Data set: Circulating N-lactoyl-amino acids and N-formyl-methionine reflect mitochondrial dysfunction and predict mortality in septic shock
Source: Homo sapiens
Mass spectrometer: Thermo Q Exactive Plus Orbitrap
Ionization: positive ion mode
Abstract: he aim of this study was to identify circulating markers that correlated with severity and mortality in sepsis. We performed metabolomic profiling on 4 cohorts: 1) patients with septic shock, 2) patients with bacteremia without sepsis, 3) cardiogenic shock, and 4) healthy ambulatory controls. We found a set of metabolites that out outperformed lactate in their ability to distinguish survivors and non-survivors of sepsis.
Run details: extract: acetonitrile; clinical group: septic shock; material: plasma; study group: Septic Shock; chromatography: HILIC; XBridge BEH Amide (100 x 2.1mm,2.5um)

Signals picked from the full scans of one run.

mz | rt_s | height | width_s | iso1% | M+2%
123.079 | 84 | 4.0e8 | 4 | - | -
124.087 | 84 | 2.0e8 | 5 | - | -
137.095 | 84 | 1.9e6 | 5 | - | -
207.101 | 88 | 2.3e6 | 5 | - | -
818.604 | 88 | 2.0e6 | 6 | 57 | -
81.070 | 88 | 1.2e6 | 7 | - | -
834.599 | 89 | 1.4e7 | 6 | 52 | 30
794.604 | 89 | 5.6e6 | 7 | 46 | -
832.584 | 89 | 4.9e6 | 6 | 58 | -
792.589 | 89 | 2.5e6 | 6 | 47 | -
820.619 | 89 | 1.5e6 | 6 | 50 | -
321.190 | 89 | 1.3e6 | 5 | 17 | -
338.217 | 89 | 1.2e6 | 5 | - | -
806.569 | 90 | 6.4e7 | 7 | 50 | -
810.599 | 90 | 4.4e7 | 8 | 47 | 19
808.582 | 90 | 2.9e7 | 7 | 44 | -
768.588 | 90 | 3.9e6 | 7 | 48 | 27
89.617 | 90 | 3.6e6 | 6 | - | -
363.216 | 90 | 2.9e6 | 7 | 23 | -
766.573 | 90 | 2.5e6 | 7 | 49 | -
327.137 | 90 | 2.4e6 | 8 | 18 | 32
90.065 | 90 | 2.1e6 | 8 | - | -
84.507 | 90 | 1.4e6 | 3 | - | -
80.049 | 90 | 1.1e6 | 7 | - | -
804.553 | 90 | 1.1e6 | 7 | 58 | -
782.569 | 91 | 1.2e8 | 7 | 48 | -
784.582 | 91 | 4.7e7 | 7 | 43 | -
84.283 | 91 | 1.1e7 | 3 | - | -
780.553 | 91 | 8.4e6 | 7 | 53 | -
87.062 | 91 | 3.0e6 | 6 | - | -
87.174 | 91 | 1.9e6 | 7 | - | -
132.102 | 91 | 1.8e6 | 6 | - | -
796.583 | 91 | 1.5e6 | 7 | 49 | -
172.071 | 93 | 1.6e7 | 6 | 7 | -
86.950 | 93 | 6.8e6 | 8 | - | -
184.073 | 93 | 3.3e6 | 13 | 6 | -
87.398 | 93 | 2.3e6 | 6 | - | -
152.070 | 93 | 2.2e6 | 7 | - | -
758.569 | 94 | 2.3e8 | 7 | 47 | -
786.599 | 94 | 4.5e7 | 9 | 48 | -
84.284 | 94 | 1.4e7 | 5 | - | -
756.553 | 94 | 1.2e7 | 7 | 50 | -
84.395 | 94 | 6.3e6 | 7 | - | -
772.583 | 94 | 2.6e6 | 7 | 45 | -
730.537 | 94 | 2.1e6 | 6 | 48 | -
364.130 | 94 | 1.8e6 | 7 | 19 | -
768.552 | 94 | 1.5e6 | 8 | 42 | -
617.998 | 94 | 1.2e6 | 6 | 21 | -
774.598 | 94 | 1.2e6 | 9 | 36 | -
760.584 | 95 | 1.5e8 | 8 | 43 | 11
732.553 | 95 | 8.8e6 | 7 | 48 | 29
744.553 | 95 | 2.0e6 | 8 | 56 | -
746.567 | 95 | 1.6e6 | 9 | 51 | 11
744.589 | 95 | 1.1e6 | 8 | 50 | -
84.282 | 96 | 1.4e6 | 5 | - | -
358.201 | 97 | 2.8e8 | 7 | 23 | 3
570.305 | 97 | 4.1e7 | 6 | 33 | 7
188.066 | 97 | 1.1e7 | 6 | 6 | -
403.360 | 97 | 8.9e6 | 6 | 24 | 4
428.270 | 97 | 6.7e6 | 6 | 27 | 3
426.357 | 97 | 5.8e6 | 5 | 27 | -
873.398 | 97 | 3.4e6 | 5 | 62 | 19
424.341 | 97 | 3.3e6 | 6 | 25 | -
400.342 | 97 | 3.0e6 | 5 | 26 | -
675.270 | 97 | 2.2e6 | 6 | 43 | 8
424.142 | 97 | 2.0e6 | 7 | 26 | -
401.153 | 97 | 1.7e6 | 6 | 21 | -
398.326 | 97 | 1.5e6 | 5 | 28 | -
472.217 | 97 | 1.5e6 | 5 | 24 | -
114.091 | 98 | 1.7e7 | 7 | 7 | -
703.574 | 98 | 1.2e7 | 7 | 39 | 10
701.558 | 98 | 7.9e6 | 6 | 43 | -
675.543 | 98 | 2.8e6 | 5 | 37 | 10
729.589 | 98 | 2.3e6 | 5 | 45 | 28
206.117 | 98 | 2.2e6 | 6 | 13 | -
811.666 | 98 | 1.7e6 | 6 | 52 | -
410.126 | 98 | 1.6e6 | 6 | 30 | -
381.367 | 99 | 1.2e7 | 5 | 22 | -
365.232 | 99 | 2.1e6 | 13 | 21 | -
372.310 | 99 | 1.1e6 | 5 | 28 | -
344.185 | 101 | 8.5e6 | 6 | 20 | -
568.339 | 101 | 4.8e6 | 6 | 37 | -
370.295 | 101 | 3.4e6 | 6 | 23 | -
522.355 | 102 | 5.1e7 | 5 | 28 | -
524.371 | 102 | 2.1e7 | 6 | 27 | 5
544.339 | 102 | 1.2e7 | 5 | 32 | -
368.279 | 102 | 4.1e6 | 5 | 23 | -
546.356 | 102 | 2.0e6 | 5 | 28 | -
510.355 | 102 | 1.2e6 | 6 | 30 | -
496.339 | 103 | 7.8e7 | 6 | 26 | 4
520.339 | 103 | 2.9e7 | 6 | 28 | -
516.295 | 103 | 1.2e7 | 6 | 32 | 5
526.292 | 103 | 2.4e6 | 6 | 27 | -
344.279 | 103 | 1.5e6 | 6 | 21 | -
518.322 | 103 | 1.3e6 | 7 | 26 | -
502.292 | 104 | 2.4e6 | 7 | 26 | -
342.264 | 104 | 1.8e6 | 6 | 20 | -
482.324 | 104 | 1.7e6 | 7 | 27 | 5
480.308 | 105 | 2.8e6 | 6 | 26 | -
494.324 | 105 | 2.4e6 | 6 | 31 | -
478.292 | 107 | 2.3e6 | 7 | 26 | -
454.292 | 107 | 1.3e6 | 7 | 22 | -
216.069 | 108 | 3.3e6 | 14 | 9 | -
403.360 | 109 | 2.3e6 | 8 | 23 | -
100.076 | 110 | 2.4e6 | 11 | 5 | -
381.367 | 111 | 4.0e6 | 8 | 21 | 3
245.070 | 114 | 5.5e7 | 12 | 9 | 5
126.012 | 114 | 1.3e6 | 13 | - | -
207.058 | 115 | 6.4e6 | 15 | 11 | 4
297.138 | 115 | 2.0e6 | 15 | 12 | -
388.254 | 119 | 3.0e7 | 16 | 17 | 3
432.280 | 119 | 2.8e7 | 18 | 21 | 4
476.306 | 119 | 1.7e7 | 18 | 21 | 4
344.227 | 119 | 1.2e7 | 15 | 16 | 2
300.201 | 119 | 1.9e6 | 14 | 13 | -
327.201 | 119 | 1.6e6 | 15 | 17 | -
371.227 | 119 | 1.5e6 | 16 | 18 | -
118.086 | 119 | 1.2e6 | 12 | 7 | -
372.201 | 122 | 5.4e6 | 28 | 19 | 3
437.235 | 123 | 1.5e6 | 16 | 24 | -
393.209 | 123 | 1.4e6 | 16 | 21 | -
185.128 | 124 | 5.0e6 | 13 | 10 | -
330.170 | 125 | 1.1e6 | 19 | - | -
520.337 | 126 | 1.2e7 | 28 | 24 | -
564.358 | 126 | 3.2e6 | 20 | 28 | 6
463.232 | 126 | 1.9e6 | 29 | 27 | 6
608.384 | 126 | 1.1e6 | 21 | 31 | -
497.343 | 128 | 7.1e6 | 27 | - | -
544.339 | 128 | 2.9e6 | 27 | 29 | -
518.321 | 128 | 1.3e6 | 30 | 28 | -
220.060 | 129 | 2.0e6 | 12 | 11 | -
243.054 | 129 | 1.4e6 | 32 | 9 | -
496.339 | 132 | 2.7e7 | 27 | - | -
522.355 | 132 | 1.1e7 | 28 | 30 | -
524.371 | 132 | 4.7e6 | 28 | 30 | 6
498.345 | 132 | 1.2e6 | 27 | - | -
568.339 | 132 | 1.2e6 | 26 | 39 | -
153.066 | 133 | 1.7e7 | 15 | 8 | -
362.151 | 138 | 1.8e8 | 14 | 20 | 2
723.294 | 138 | 3.5e6 | 12 | 39 | 11
130.086 | 139 | 4.5e6 | 14 | 7 | -
136.039 | 139 | 1.3e6 | 8 | 7 | -
420.204 | 140 | 6.4e6 | 15 | 21 | 3
384.132 | 140 | 1.3e6 | 22 | - | -
177.127 | 143 | 6.4e6 | 19 | 13 | 1
388.196 | 144 | 9.1e6 | 19 | 19 | 3
371.170 | 144 | 2.2e6 | 25 | 21 | -
316.248 | 144 | 1.8e6 | 27 | - | -
353.159 | 144 | 1.5e6 | 23 | 21 | -
480.308 | 144 | 1.2e6 | 27 | 27 | -
478.292 | 144 | 1.1e6 | 27 | - | -
502.292 | 144 | 1.1e6 | 26 | 31 | -
393.151 | 145 | 4.9e6 | 27 | 18 | 3
314.232 | 150 | 5.2e6 | 25 | 19 | -
121.072 | 156 | 2.5e6 | 8 | 2 | -
291.236 | 164 | 1.4e7 | 20 | 16 | 1
167.093 | 164 | 1.0e7 | 13 | 8 | -
310.201 | 164 | 2.9e6 | 23 | 18 | 2
128.082 | 168 | 1.7e6 | 10 | 6 | -
105.034 | 169 | 3.7e6 | 4 | - | -
288.217 | 172 | 2.5e6 | 20 | - | -
293.147 | 172 | 1.1e6 | 26 | 15 | -
180.065 | 175 | 1.2e7 | 23 | 10 | -
105.034 | 175 | 1.2e7 | 10 | 8 | -
118.065 | 175 | 2.9e6 | 24 | 9 | -
409.126 | 175 | 1.6e6 | 43 | - | -
409.147 | 179 | 9.9e6 | 13 | 20 | 3
190.050 | 179 | 4.9e6 | 20 | - | -
193.122 | 179 | 2.5e6 | 19 | 12 | -
248.059 | 179 | 1.6e6 | 13 | 9 | 4
369.154 | 179 | 1.6e6 | 20 | 21 | 2
425.120 | 179 | 1.3e6 | 13 | 22 | 6
387.164 | 179 | 1.2e6 | 29 | 21 | 3
151.061 | 180 | 3.3e6 | 11 | 7 | -
286.144 | 180 | 3.3e6 | 12 | 16 | 2
154.061 | 180 | 2.2e6 | 12 | 7 | -
407.131 | 180 | 1.7e6 | 18 | 21 | -
286.103 | 180 | 1.3e6 | 11 | 12 | -
305.085 | 180 | 1.3e6 | 11 | 15 | -
283.104 | 180 | 1.2e6 | 11 | 11 | -
105.034 | 181 | 1.1e7 | 14 | - | -
183.088 | 184 | 1.5e6 | 10 | 7 | -
159.028 | 187 | 1.1e7 | 7 | 6 | -
175.001 | 187 | 1.5e6 | 7 | 6 | 7
295.066 | 187 | 1.4e6 | 6 | 10 | -
137.046 | 188 | 4.1e7 | 8 | 6 | 4
286.201 | 189 | 9.5e6 | 13 | 16 | 2
247.144 | 189 | 3.8e6 | 11 | 16 | -
209.117 | 189 | 1.2e6 | 32 | - | -
191.106 | 191 | 1.2e6 | 32 | 20 | -
114.066 | 192 | 7.5e8 | 5 | 7 | -
250.104 | 192 | 5.7e6 | 7 | 9 | -
464.253 | 193 | 1.3e7 | 6 | 55 | -
114.063 | 194 | 2.4e7 | 6 | - | -
115.063 | 194 | 1.3e7 | 5 | - | -
136.048 | 194 | 5.2e6 | 9 | - | -
114.061 | 194 | 4.1e6 | 13 | - | -
249.107 | 195 | 2.2e6 | 7 | - | -
385.149 | 195 | 1.3e6 | 27 | - | -
114.066 | 196 | 1.5e9 | 9 | 4 | -
